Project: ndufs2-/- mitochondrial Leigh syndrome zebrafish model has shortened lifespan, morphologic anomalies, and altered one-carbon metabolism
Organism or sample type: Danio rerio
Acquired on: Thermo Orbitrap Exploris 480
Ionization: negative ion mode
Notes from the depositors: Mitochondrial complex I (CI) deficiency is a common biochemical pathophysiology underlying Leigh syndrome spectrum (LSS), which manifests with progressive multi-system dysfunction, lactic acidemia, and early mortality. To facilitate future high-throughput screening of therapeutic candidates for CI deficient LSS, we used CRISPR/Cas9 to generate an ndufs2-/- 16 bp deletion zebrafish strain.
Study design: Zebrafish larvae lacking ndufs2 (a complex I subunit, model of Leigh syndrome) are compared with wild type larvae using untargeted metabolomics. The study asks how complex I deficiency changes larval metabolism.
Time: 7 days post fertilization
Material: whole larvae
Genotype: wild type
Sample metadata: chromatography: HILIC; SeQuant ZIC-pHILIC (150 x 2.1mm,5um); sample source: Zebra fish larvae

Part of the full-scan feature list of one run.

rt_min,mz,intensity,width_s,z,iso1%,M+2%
8.16,242.080,2.3e7,20,1,8,1
8.18,146.046,2.4e8,10,1,0,1
8.18,168.043,1.7e7,16,-,-,-
8.18,102.056,1.1e7,7,1,5,-
8.18,132.030,6.3e6,4,-,-,-
8.18,315.082,4.1e6,7,1,11,-
8.18,168.028,2.3e6,7,-,-,-
8.20,146.046,1.6e8,6,1,8,1
8.23,165.020,1.3e7,7,-,-,-
8.25,132.030,6.4e7,6,1,6,1
8.25,160.062,3.1e6,7,1,6,-
8.27,267.073,5.1e6,11,1,10,2
8.30,132.030,8.9e7,7,1,0,1
8.30,175.048,6.2e6,4,1,7,-
8.30,88.041,3.5e6,13,1,4,-
8.35,175.048,9.9e6,6,1,4,-
8.35,132.042,6.6e6,9,1,3,1
8.35,428.027,6.0e6,10,1,11,2
8.35,487.101,3.8e6,11,1,14,-
8.35,89.036,3.3e6,10,1,2,-
8.37,203.056,9.3e6,9,-,-,-
8.37,291.084,3.6e6,6,1,11,-
8.39,306.077,5.1e6,10,-,-,-
8.39,302.100,5.0e6,9,1,12,-
8.39,854.873,4.2e6,17,2,88,-
8.39,110.985,3.6e6,6,-,-,-
8.39,248.974,3.5e6,34,-,-,-
8.39,89.025,2.9e6,21,-,-,-
8.42,273.039,2.3e7,9,1,8,2
8.42,165.019,1.1e7,9,-,-,-
8.42,231.063,5.3e6,7,1,9,2
8.44,188.057,4.3e6,9,1,7,-
8.44,128.010,3.3e6,17,-,-,-
8.44,256.237,2.8e6,16,1,9,-
8.47,161.046,3.8e6,10,1,7,-
8.49,174.041,6.5e6,4,-,-,-
8.49,140.012,3.9e6,4,-,-,-
8.51,131.035,9.2e6,4,-,-,-
8.51,191.020,4.9e6,20,1,8,-
8.51,147.030,4.0e6,14,-,-,-
8.51,300.050,2.5e6,11,1,9,-
8.54,129.020,2.8e6,14,-,-,-
8.54,241.060,2.3e6,9,1,7,-
8.56,140.012,3.4e7,6,1,3,1
8.56,175.044,7.0e6,4,-,-,-
8.59,281.031,5.9e6,7,1,4,-
8.59,171.007,5.0e6,6,1,4,-
8.59,114.020,3.0e6,6,-,-,-
8.61,140.012,4.0e7,9,1,2,1
8.61,130.051,5.4e6,6,1,9,-
8.61,96.970,2.2e6,4,-,-,-
8.63,179.056,4.2e6,10,1,8,-
8.63,239.078,3.0e6,9,1,8,-
8.63,156.031,2.7e6,6,1,8,-
8.63,200.033,2.6e6,9,1,7,-
8.66,174.041,4.8e8,7,1,7,1
8.66,140.012,3.8e7,13,1,2,-
8.66,351.048,3.2e6,10,-,-,-
8.66,219.979,3.1e6,10,-,-,-
8.66,129.020,3.0e6,6,-,-,-
8.68,210.029,1.5e8,4,1,5,1
8.68,192.018,1.9e7,6,1,1,-
8.70,421.065,6.9e7,9,1,9,2
8.70,96.970,2.7e7,4,-,-,-
8.70,843.137,1.3e7,9,1,16,5
8.70,289.995,1.0e7,9,1,4,2
8.70,176.936,4.7e6,9,-,-,-
8.70,302.534,3.7e6,6,2,22,-
8.70,120.981,3.6e6,11,-,-,-
8.70,174.044,3.2e6,10,-,-,-
8.70,158.926,2.9e6,7,-,-,-
8.70,501.031,2.2e6,9,1,10,-
8.73,606.075,7.9e7,7,1,19,-
8.73,632.101,2.4e7,9,1,13,2
8.73,1054.173,5.5e6,7,1,25,-
8.75,96.970,2.3e7,4,-,-,-
8.75,232.011,3.8e6,10,-,-,-
8.78,112.052,8.5e6,14,1,4,-
8.78,89.025,2.7e6,17,-,-,-
8.80,606.075,1.1e8,9,1,19,4
8.80,117.020,1.0e7,4,1,11,-
8.80,613.141,9.2e6,13,1,23,4
8.80,302.534,5.0e6,9,2,21,-
8.82,224.024,3.1e6,9,-,-,-
8.85,203.057,6.7e6,23,-,-,-
8.85,147.030,6.6e6,6,1,11,-
8.85,445.054,4.9e6,10,1,12,-
8.85,221.061,3.1e6,9,1,7,-
8.87,117.020,8.9e7,7,1,1,1
8.87,347.040,4.1e6,10,1,9,-
8.87,165.020,3.7e6,14,-,-,-
8.87,128.010,3.3e6,21,-,-,-
8.87,227.044,2.5e6,10,1,7,-
8.90,117.020,9.0e7,6,1,4,1
8.90,291.084,3.2e6,29,1,15,-
8.92,399.047,6.1e6,9,1,11,3
8.94,117.020,6.2e7,7,1,6,-
8.94,194.947,1.5e7,4,-,-,-
8.94,426.023,3.7e6,11,1,13,-
8.94,229.012,3.5e6,13,1,6,-
8.97,256.237,3.2e6,19,-,-,-
8.99,96.970,8.0e7,7,1,0,1
9.01,96.970,7.7e7,14,1,0,1
9.01,194.947,3.6e7,7,-,-,-
9.01,176.936,2.4e7,6,-,-,-
9.01,292.924,4.1e6,9,-,-,-
9.01,147.030,3.2e6,10,-,-,-
9.01,414.847,2.5e6,9,-,-,-
9.04,220.884,4.0e6,10,-,-,-
9.06,145.015,8.1e6,6,-,-,-
9.06,261.008,2.5e6,6,-,-,-
9.06,135.030,2.2e6,11,-,-,-
9.09,176.936,2.0e7,13,-,-,-
9.09,203.056,5.9e6,27,-,-,-
9.11,96.970,6.3e7,13,-,-,-
9.11,117.020,7.7e6,6,-,-,-
9.11,101.025,7.2e6,7,1,5,-
9.13,145.015,2.1e7,9,1,6,1
9.13,103.004,3.1e6,10,-,-,-
9.13,261.008,3.0e6,6,1,10,4
9.13,357.000,2.3e6,10,-,-,-
9.16,259.023,1.3e7,14,1,8,2
9.18,145.015,1.8e7,9,1,7,1
9.18,133.014,4.8e6,4,-,-,-
9.20,289.034,1.3e7,10,1,8,2
9.25,248.974,3.1e6,34,-,-,-
9.25,134.018,2.3e6,4,1,6,-
9.28,133.014,8.1e7,4,1,0,1
9.30,133.015,1.1e8,6,1,0,1
9.30,275.022,7.8e6,6,1,8,2
9.30,163.025,3.9e6,11,1,7,-
9.30,89.025,2.9e6,69,1,4,-
9.32,133.015,1.1e8,4,1,0,1
9.32,134.018,4.7e6,9,-,-,-
9.35,115.004,7.5e6,9,1,3,-
9.40,572.114,7.0e6,10,1,22,4
9.42,565.049,6.0e7,11,1,17,4
9.42,210.008,2.5e6,10,-,-,-
9.42,165.020,2.2e6,29,-,-,-
9.47,259.023,2.7e7,7,1,6,2
9.47,135.030,1.3e7,6,-,-,-
9.47,201.026,3.4e6,4,-,-,-
9.47,256.237,2.9e6,19,-,-,-
9.49,263.476,2.5e7,4,-,-,-
9.49,217.003,2.6e6,6,-,-,-
9.49,152.987,2.4e6,4,-,-,-
9.51,207.015,6.9e6,6,1,9,-
9.51,625.936,4.7e6,17,1,21,4
9.51,301.475,2.3e6,6,2,19,-
9.54,293.486,2.5e7,7,1,5,-
9.54,135.030,2.0e7,7,1,5,1
9.54,217.003,4.0e6,6,1,11,-
9.56,587.980,6.7e7,16,1,18,14
9.56,527.959,3.5e7,11,1,4,6
9.56,426.023,3.0e7,13,1,10,2
9.56,284.979,2.7e7,11,1,4,1
9.56,264.475,8.4e6,13,1,4,-
9.56,528.460,8.3e6,11,2,55,-
9.56,1012.986,3.9e6,11,1,23,9
9.56,545.969,3.2e6,14,1,10,19
9.56,252.491,2.7e6,13,-,-,-
9.56,293.988,2.5e6,11,2,47,-
9.56,285.479,2.4e6,7,2,49,-
9.59,505.989,2.6e8,16,1,11,3
9.59,263.476,5.9e7,11,1,4,1
9.59,516.974,4.6e7,11,2,32,-
9.59,152.987,1.0e7,9,1,4,5
9.59,781.457,8.7e6,9,2,60,-
9.59,205.036,7.5e6,6,1,8,-
9.59,1034.955,6.4e6,11,1,41,15
9.59,198.005,6.1e6,11,1,10,-
9.59,517.972,5.2e6,10,1,12,-
9.59,506.987,4.7e6,13,-,-,-
9.59,285.978,4.0e6,13,1,5,-
9.59,294.485,3.7e6,14,-,-,-
9.59,263.977,2.9e6,9,1,10,-
9.59,524.963,2.9e6,10,-,-,-
9.59,770.473,2.7e6,11,2,47,-
9.59,281.464,2.6e6,11,1,7,-
9.61,201.026,9.1e6,11,1,17,12
9.61,263.976,5.2e6,13,2,42,-
9.61,603.957,3.8e6,11,1,15,-
9.61,293.987,2.2e6,14,2,53,-
9.63,203.057,4.6e6,40,-,-,-
9.63,179.020,2.3e6,9,-,-,-
9.63,184.011,2.3e6,14,1,19,18
9.66,261.008,7.1e6,7,1,9,4
9.68,259.023,4.2e6,10,-,-,-
9.73,191.020,5.4e6,17,-,-,-
9.75,221.031,2.6e6,11,1,9,-
9.78,250.040,4.6e6,9,1,7,4
9.80,135.030,4.9e6,14,-,-,-
9.82,611.146,2.1e7,11,1,20,8
9.82,305.069,4.2e6,11,2,21,-
9.87,236.024,5.5e6,10,1,8,4
9.90,191.020,7.7e6,9,1,7,-
9.90,165.020,3.1e6,29,-,-,-
9.99,191.020,7.3e6,7,-,-,-
9.99,205.036,6.8e6,7,1,8,1
10.02,88.988,3.0e6,4,-,-,-
10.06,88.988,1.9e7,9,1,2,1
10.06,184.986,6.4e6,13,1,3,2
10.06,288.950,3.8e6,6,-,-,-
10.06,96.960,3.1e6,4,-,-,-
10.06,210.973,2.2e6,6,-,-,-
10.09,401.051,2.6e6,4,-,-,-
10.11,282.954,2.3e6,6,-,-,-
10.13,216.910,7.0e6,6,-,-,-
10.16,96.960,1.0e8,6,1,0,5
10.18,194.928,1.2e8,7,1,0,2
10.18,96.960,1.1e8,4,1,0,5
10.21,138.971,5.8e6,6,-,-,-
10.23,194.928,8.7e7,7,1,0,2
10.23,96.960,7.9e7,7,1,0,7
10.23,283.265,1.5e7,80,-,-,-
10.25,203.057,3.4e6,14,-,-,-
10.28,191.020,3.5e6,4,-,-,-
10.28,604.071,2.9e6,11,1,17,4
10.30,128.010,2.4e6,9,-,-,-
10.30,96.970,2.4e6,16,-,-,-
10.35,294.994,2.7e6,6,-,-,-
10.40,191.020,8.7e7,10,1,6,1
10.40,482.962,2.7e7,7,1,10,3
10.40,180.982,3.0e6,19,-,-,-
10.40,264.943,2.4e6,6,1,3,5
10.40,372.971,2.3e6,16,1,11,-
10.42,111.009,3.2e6,20,1,5,-
10.45,564.953,6.0e6,10,1,16,13
10.45,294.994,3.5e6,11,1,6,4
10.45,251.962,3.2e6,11,1,5,-
10.45,402.996,3.1e6,10,1,12,-
10.47,166.975,4.4e6,11,1,4,-
10.47,284.269,2.3e6,10,1,11,-
10.49,191.020,7.2e7,9,1,0,2
10.49,89.025,2.6e6,16,-,-,-
10.49,128.010,2.5e6,23,-,-,-
10.54,248.974,2.4e6,19,-,-,-
10.61,481.978,9.7e6,11,1,10,3
10.61,281.481,2.5e6,13,1,4,-
10.64,203.057,3.4e6,32,-,-,-
10.66,165.020,2.5e6,23,-,-,-
10.71,194.906,4.2e6,10,-,-,-
10.71,173.010,2.8e6,13,1,6,-
10.78,189.041,6.7e6,9,1,9,1
10.80,194.906,8.1e6,6,-,-,-
10.83,175.025,4.6e6,4,-,-,-
10.88,128.010,2.7e6,13,-,-,-
10.90,175.025,8.8e6,7,1,8,1
10.92,191.020,8.1e6,12,-,-,-
10.97,283.265,1.3e7,68,-,-,-
11.07,194.906,1.1e7,7,-,-,-
11.07,251.024,2.4e6,10,1,8,5
11.09,521.984,2.1e7,14,1,11,3
11.09,191.020,1.6e7,12,-,-,-
11.09,255.234,1.5e7,63,-,-,-
11.09,603.975,4.3e6,14,1,17,12
11.09,271.473,3.5e6,13,1,4,-
11.09,543.954,2.9e6,13,1,10,11
11.09,117.020,2.4e6,17,1,6,-
11.12,203.057,2.8e6,20,-,-,-
11.14,289.003,4.4e6,11,1,10,4
11.24,579.028,2.9e6,6,1,23,-
11.26,194.906,1.2e7,9,-,-,-
11.26,116.929,2.5e6,43,-,-,-
11.33,579.028,9.3e6,12,1,16,4
11.36,191.020,1.4e7,13,-,-,-
11.36,165.020,3.1e6,98,-,-,-
11.38,203.057,2.6e6,39,-,-,-
11.38,89.025,2.5e6,45,-,-,-
11.48,89.025,2.3e6,20,-,-,-
11.55,194.906,1.3e7,30,-,-,-
11.59,272.884,3.9e6,66,-,-,-
11.59,128.010,2.7e6,20,-,-,-
11.59,195.906,2.4e6,62,-,-,-
11.62,194.906,1.5e7,13,-,-,-
11.62,116.929,3.3e6,36,-,-,-
11.96,194.906,1.3e7,6,-,-,-
11.98,89.025,2.6e6,32,-,-,-
12.05,194.906,1.3e7,17,-,-,-
12.05,256.237,2.2e6,7,-,-,-
12.10,128.010,2.8e6,21,-,-,-
12.10,272.884,2.6e6,13,-,-,-
12.31,283.265,1.3e7,36,-,-,-
12.31,342.045,5.1e6,7,-,-,-
12.31,196.062,2.5e6,6,1,12,-
12.36,320.063,1.8e8,16,1,12,2
12.36,302.052,8.3e7,16,1,11,2
12.36,240.052,2.5e7,16,1,11,1
12.36,419.988,8.6e6,11,1,11,3
12.36,210.992,7.4e6,9,1,6,5
12.36,284.042,4.3e6,11,1,12,-
12.36,641.133,3.4e6,11,1,26,8
12.38,191.020,1.8e7,10,-,-,-
12.38,663.115,6.3e6,11,1,26,5
12.38,128.010,2.4e6,10,1,5,-
12.41,255.234,1.6e7,33,1,0,2
12.41,342.045,6.0e6,11,1,13,2
12.43,196.062,2.7e6,9,-,-,-
12.46,284.042,3.7e6,9,-,-,-
12.50,191.020,2.0e7,11,1,6,-
12.53,89.025,2.8e6,19,-,-,-
12.53,165.020,2.8e6,13,-,-,-
12.55,196.977,6.7e6,7,1,4,4
12.55,194.906,4.7e6,9,-,-,-
12.60,256.237,2.3e6,9,-,-,-
12.62,165.020,3.4e6,52,1,10,-
12.72,283.265,1.1e7,10,-,-,-
12.93,283.265,1.1e7,12,-,-,-
12.93,172.958,2.5e6,26,-,-,-
13.08,173.105,5.3e6,7,-,-,-
13.08,128.010,2.9e6,39,-,-,-
13.10,283.265,1.1e7,12,-,-,-
13.15,172.958,2.8e6,12,-,-,-
13.15,89.025,2.5e6,30,-,-,-
13.20,173.105,6.2e6,13,1,6,1
13.22,191.020,2.4e6,27,-,-,-
13.25,172.958,2.7e6,7,-,-,-
13.29,283.265,1.1e7,13,1,20,-
13.34,89.025,2.5e6,9,-,-,-
13.46,172.958,2.5e6,35,-,-,-
13.61,255.234,1.4e7,95,1,0,-
13.61,283.265,1.1e7,14,-,-,-
13.75,283.265,1.0e7,29,-,-,-
14.09,179.015,2.3e6,102,-,-,-
14.11,89.025,2.7e6,45,-,-,-
14.13,128.010,2.4e6,10,-,-,-
14.16,283.265,1.1e7,22,-,-,-
14.42,179.015,2.7e6,22,-,-,-
